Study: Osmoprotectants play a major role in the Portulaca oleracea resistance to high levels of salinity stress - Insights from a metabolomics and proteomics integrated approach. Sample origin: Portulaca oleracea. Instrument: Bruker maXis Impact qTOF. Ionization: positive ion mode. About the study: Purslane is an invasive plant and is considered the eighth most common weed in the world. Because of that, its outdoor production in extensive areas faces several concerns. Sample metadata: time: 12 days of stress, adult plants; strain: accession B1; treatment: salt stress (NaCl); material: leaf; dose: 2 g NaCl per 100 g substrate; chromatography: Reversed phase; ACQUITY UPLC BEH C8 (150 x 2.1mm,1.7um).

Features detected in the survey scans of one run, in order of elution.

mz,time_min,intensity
680.483,14.34,8.3e2
720.527,14.36,9.0e2
1024.833,14.36,8.2e2
896.641,14.37,8.7e2
797.581,14.38,1.2e3
654.332,14.38,8.1e2
718.585,14.39,1.8e3
700.844,14.39,9.2e2
1030.772,14.39,1.2e3
482.407,14.39,9.1e2
836.610,14.40,8.0e2
345.133,14.41,1.4e3
780.557,14.42,1.1e3
445.379,14.43,1.5e3
1377.227,14.43,1.1e3
766.651,14.43,9.5e2
1247.004,14.43,8.5e2
1029.767,14.44,1.0e3
1371.267,14.44,1.1e3
955.185,14.44,9.8e2
681.494,14.44,8.7e2
720.191,14.44,8.5e2
739.874,14.44,8.2e2
1010.845,14.45,1.3e3
758.551,14.45,9.0e2
1392.198,14.46,1.2e3
642.799,14.46,8.5e2
839.101,14.46,8.1e2
399.390,14.47,1.5e3
677.623,14.47,1.3e3
654.333,14.47,8.8e2
438.379,14.48,1.2e3
894.650,14.48,8.8e2
661.815,14.48,8.3e2
587.358,14.49,1.1e3
297.243,14.49,8.3e2
803.573,14.49,1.1e3
782.646,14.49,1.1e3
787.599,14.49,9.4e2
855.618,14.49,8.4e2
1013.793,14.50,1.5e3
1245.998,14.50,8.6e2
1393.201,14.51,1.5e3
567.457,14.51,9.5e2
1041.748,14.51,9.0e2
623.031,14.51,8.9e2
896.642,14.52,1.1e3
720.191,14.54,1.0e3
430.912,14.54,9.0e2
1372.272,14.54,1.0e3
306.894,14.54,9.9e2
356.910,14.56,1.1e3
739.538,14.56,1.0e3
539.449,14.56,1.0e3
1394.202,14.56,9.9e2
810.080,14.56,8.2e2
489.806,14.57,1.0e3
471.796,14.58,1.6e3
875.304,14.58,9.0e2
505.854,14.58,8.0e2
531.853,14.59,1.2e3
897.143,14.59,1.1e3
581.439,14.59,9.8e2
1261.972,14.59,9.0e2
751.536,14.59,8.6e2
984.206,14.59,1.1e3
1376.224,14.59,1.1e3
482.405,14.59,1.0e3
697.660,14.59,9.2e2
777.897,14.59,8.6e2
925.661,14.60,8.6e2
522.597,14.60,8.6e2
780.558,14.60,8.3e2
424.897,14.61,9.6e2
955.185,14.64,8.6e2
297.877,14.64,8.2e2
836.273,14.65,1.0e3
441.298,14.66,1.3e3
433.332,14.66,1.1e3
954.685,14.69,1.1e3
438.378,14.69,1.1e3
874.969,14.69,9.6e2
535.545,14.69,1.3e3
1042.249,14.69,8.6e2
681.161,14.69,8.2e2
700.844,14.72,9.6e2
372.320,14.73,1.7e3
782.645,14.73,1.4e3
855.622,14.73,1.0e3
719.856,14.73,9.4e2
526.431,14.73,8.6e2
787.598,14.74,1.1e3
1029.767,14.74,1.2e3
839.102,14.74,1.0e3
809.578,14.75,1.1e3
856.739,14.75,1.0e3
623.032,14.77,8.3e2
468.390,14.77,8.2e2
816.592,14.79,9.8e2
383.331,14.79,8.4e2
739.203,14.79,9.2e2
433.330,14.79,8.1e2
797.580,14.80,1.1e3
927.778,14.80,9.2e2
700.508,14.80,9.1e2
925.663,14.80,9.0e2
983.883,14.80,8.2e2
681.493,14.81,9.1e2
896.641,14.82,1.0e3
783.647,14.82,9.6e2
367.114,14.82,9.1e2
306.895,14.83,1.2e3
758.884,14.83,1.1e3
561.559,14.83,8.2e2
290.183,14.84,1.0e3
297.243,14.84,8.9e2
388.256,14.84,8.9e2
637.305,14.84,8.5e2
470.333,14.84,1.1e3
803.574,14.85,1.5e3
438.380,14.87,1.1e3
906.849,14.88,1.6e3
897.144,14.89,1.1e3
836.273,14.89,8.2e2
680.482,14.89,8.1e2
361.028,14.89,1.1e3
1013.225,14.89,1.0e3
758.221,14.89,8.8e2
907.852,14.90,1.3e3
780.557,14.90,1.2e3
308.194,14.90,9.2e2
867.620,14.91,1.1e3
299.259,14.91,1.0e3
777.898,14.92,8.5e2
677.623,14.93,1.1e3
797.580,14.93,9.0e2
1041.742,14.93,8.4e2
719.857,14.93,8.0e2
489.807,14.94,1.1e3
621.655,14.94,1.0e3
983.705,14.94,8.7e2
654.332,14.94,8.2e2
587.358,14.94,1.3e3
536.548,14.94,8.6e2
461.363,14.95,1.2e3
406.329,14.97,8.5e2
430.914,14.98,1.1e3
982.881,14.98,1.1e3
816.927,14.99,9.8e2
550.629,15.00,8.3e2
505.855,15.01,9.7e2
955.185,15.03,1.2e3
983.707,15.03,8.5e2
522.599,15.03,8.2e2
300.895,15.04,1.1e3
491.838,15.05,1.1e3
874.970,15.05,8.6e2
306.142,15.06,2.2e3
778.232,15.06,1.0e3
719.857,15.06,9.2e2
807.727,15.06,9.1e2
806.724,15.07,1.0e3
925.663,15.09,9.2e2
855.623,15.09,8.9e2
297.243,15.10,8.7e2
894.316,15.10,8.2e2
308.194,15.12,1.0e3
482.405,15.13,1.1e3
526.431,15.13,9.7e2
797.580,15.13,8.9e2
470.333,15.13,9.4e2
785.565,15.14,9.4e2
681.494,15.15,9.4e2
844.740,15.16,1.0e3
344.229,15.16,9.8e2
306.895,15.16,9.4e2
739.872,15.17,1.0e3
751.537,15.17,1.0e3
621.654,15.18,1.5e3
505.855,15.18,1.0e3
777.901,15.18,9.3e2
764.634,15.18,1.2e3
522.597,15.18,8.8e2
639.685,15.19,1.0e3
531.854,15.21,1.0e3
836.274,15.21,9.0e2
1012.726,15.21,8.8e2
638.682,15.22,2.1e3
659.611,15.23,1.1e3
797.913,15.23,1.0e3
816.928,15.23,8.9e2
707.654,15.24,1.0e3
722.516,15.24,9.8e2
780.557,15.26,1.1e3
585.559,15.27,9.8e2
816.593,15.27,8.9e2
897.141,15.28,8.4e2
877.718,15.28,1.4e3
874.969,15.28,9.5e2
523.865,15.28,8.8e2
587.358,15.29,1.0e3
706.650,15.30,9.0e2
778.567,15.31,1.2e3
361.028,15.31,1.2e3
739.538,15.31,9.8e2
1042.247,15.31,8.9e2
297.242,15.32,1.0e3
613.590,15.32,8.2e2
448.351,15.33,2.1e3
302.306,15.33,1.3e3
601.532,15.33,9.6e2
388.255,15.33,8.4e2
835.939,15.33,8.8e2
505.854,15.34,9.4e2
868.122,15.34,8.4e2
368.425,15.34,8.0e2
664.464,15.34,8.0e2
700.844,15.35,1.1e3
817.719,15.35,8.4e2
300.893,15.35,8.1e2
838.600,15.36,1.1e3
296.332,15.37,9.2e2
739.873,15.37,9.1e2
782.721,15.38,8.4e2
330.337,15.38,1.5e3
781.060,15.38,8.1e2
629.564,15.39,1.2e3
894.691,15.39,1.2e3
816.927,15.41,9.3e2
899.780,15.43,1.2e3
867.621,15.43,1.2e3
290.182,15.43,9.8e2
509.848,15.43,8.3e2
954.684,15.43,8.1e2
809.580,15.44,9.5e2
1041.746,15.44,8.6e2
344.228,15.45,9.3e2
894.652,15.46,9.6e2
902.730,15.47,1.9e3
897.644,15.47,8.8e2
632.636,15.47,8.6e2
637.590,15.48,9.5e2
768.708,15.48,9.0e2
415.431,15.48,1.6e3
653.564,15.48,1.2e3
482.405,15.48,1.0e3
810.080,15.48,9.8e2
719.856,15.49,9.7e2
832.741,15.50,1.0e3
549.561,15.50,1.0e3
470.333,15.50,9.3e2
804.578,15.51,9.0e2
550.629,15.51,8.5e2
797.796,15.52,1.3e3
758.552,15.52,9.6e2
777.899,15.52,8.2e2
353.268,15.53,8.2e2
473.829,15.53,9.3e2
758.886,15.54,1.1e3
703.580,15.55,1.5e3
778.568,15.55,1.1e3
818.726,15.55,8.8e2
795.726,15.56,1.8e3
799.676,15.56,9.6e2
424.898,15.56,8.1e2
522.598,15.57,1.1e3
433.332,15.57,9.1e2
523.866,15.57,8.7e2
411.396,15.57,8.2e2
794.723,15.58,2.0e3
817.720,15.58,1.1e3
781.059,15.58,8.7e2
796.791,15.58,2.1e3
1041.823,15.58,1.2e3
816.928,15.58,9.2e2
682.651,15.59,1.7e3
739.538,15.59,1.3e3
955.185,15.60,1.2e3
664.465,15.60,1.0e3
438.378,15.60,9.0e2
659.616,15.61,2.0e3
420.319,15.61,8.6e2
687.606,15.63,1.3e3
683.655,15.63,9.2e2
1013.229,15.63,8.8e2
361.028,15.63,1.2e3
983.706,15.63,1.1e3
758.886,15.63,1.1e3
641.587,15.64,1.4e3
739.203,15.64,9.2e2
662.148,15.65,1.1e3
720.190,15.65,9.6e2
816.653,15.65,8.2e2
794.723,15.66,2.0e3
933.869,15.66,1.6e3
679.543,15.66,1.2e3
306.894,15.66,1.1e3
468.389,15.66,8.8e2
505.855,15.66,8.6e2
535.545,15.67,1.0e3
764.633,15.67,9.1e2
797.244,15.67,8.1e2
704.584,15.67,8.0e2
642.591,15.68,9.7e2
664.460,15.68,8.6e2
815.651,15.68,1.2e3
810.079,15.68,9.5e2
858.758,15.68,9.4e2
719.855,15.68,9.0e2
1521.975,15.69,1.0e3
934.870,15.69,8.8e2
758.219,15.69,8.6e2
395.367,15.70,2.0e3
932.865,15.70,1.9e3
953.795,15.71,1.2e3
896.642,15.71,9.9e2
768.706,15.72,9.7e2
1057.798,15.72,8.5e2
842.675,15.73,8.1e2
820.741,15.73,2.3e3
913.665,15.73,1.0e3
920.708,15.74,8.9e2
681.494,15.75,9.8e2
925.663,15.75,8.0e2
841.668,15.76,1.1e3
438.379,15.76,8.1e2
872.576,15.77,9.0e2
489.806,15.78,9.3e2
729.594,15.78,1.3e3
339.345,15.78,1.3e3
640.532,15.78,9.5e2
902.730,15.79,1.6e3
1038.877,15.79,1.5e3
368.426,15.79,8.4e2
971.782,15.80,1.5e3
821.745,15.80,1.4e3
926.165,15.81,9.8e2
948.795,15.81,8.5e2
817.261,15.81,8.4e2
759.221,15.82,1.3e3
730.598,15.82,8.5e2
797.914,15.83,1.4e3
972.786,15.83,1.0e3
523.864,15.83,1.0e3
639.528,15.83,1.0e3
505.854,15.83,9.4e2
719.859,15.83,8.8e2
836.275,15.83,1.2e3
713.622,15.83,1.1e3
899.780,15.83,1.0e3
787.674,15.83,9.6e2
777.896,15.83,8.7e2
758.885,15.84,1.2e3
550.560,15.84,8.0e2
739.538,15.85,9.7e2
933.011,15.85,8.8e2
772.719,15.86,1.2e3
781.059,15.86,9.2e2
959.884,15.87,1.1e3
836.608,15.88,1.1e3
300.895,15.88,9.4e2
356.909,15.88,1.2e3
661.812,15.89,8.1e2
778.231,15.90,1.1e3
549.559,15.90,9.9e2
872.578,15.90,9.0e2
631.579,15.91,1.7e3
984.206,15.91,1.0e3
836.277,15.91,1.0e3
758.550,15.91,9.8e2
752.039,15.92,9.1e2
308.194,15.93,9.8e2
884.770,15.93,9.7e2
367.113,15.94,1.2e3
368.427,15.94,8.8e2
896.642,15.95,8.0e2
868.122,15.96,1.0e3
722.515,15.96,8.0e2
797.245,15.97,1.1e3
751.536,15.97,9.9e2
809.742,15.98,1.8e3
615.606,15.98,1.7e3
855.623,15.98,8.6e2
768.894,15.99,1.1e3
958.881,16.00,1.4e3
777.897,16.00,8.8e2
1042.248,16.00,8.6e2
594.627,16.01,1.8e3
632.583,16.01,9.8e2
308.194,16.01,9.8e2
839.598,16.01,8.6e2
1314.052,16.01,8.1e2
664.465,16.02,1.1e3
836.612,16.02,1.0e3
599.482,16.02,1.0e3
550.630,16.02,9.5e2
780.668,16.02,9.0e2
810.080,16.02,8.2e2
327.304,16.03,1.0e3
531.419,16.03,9.5e2
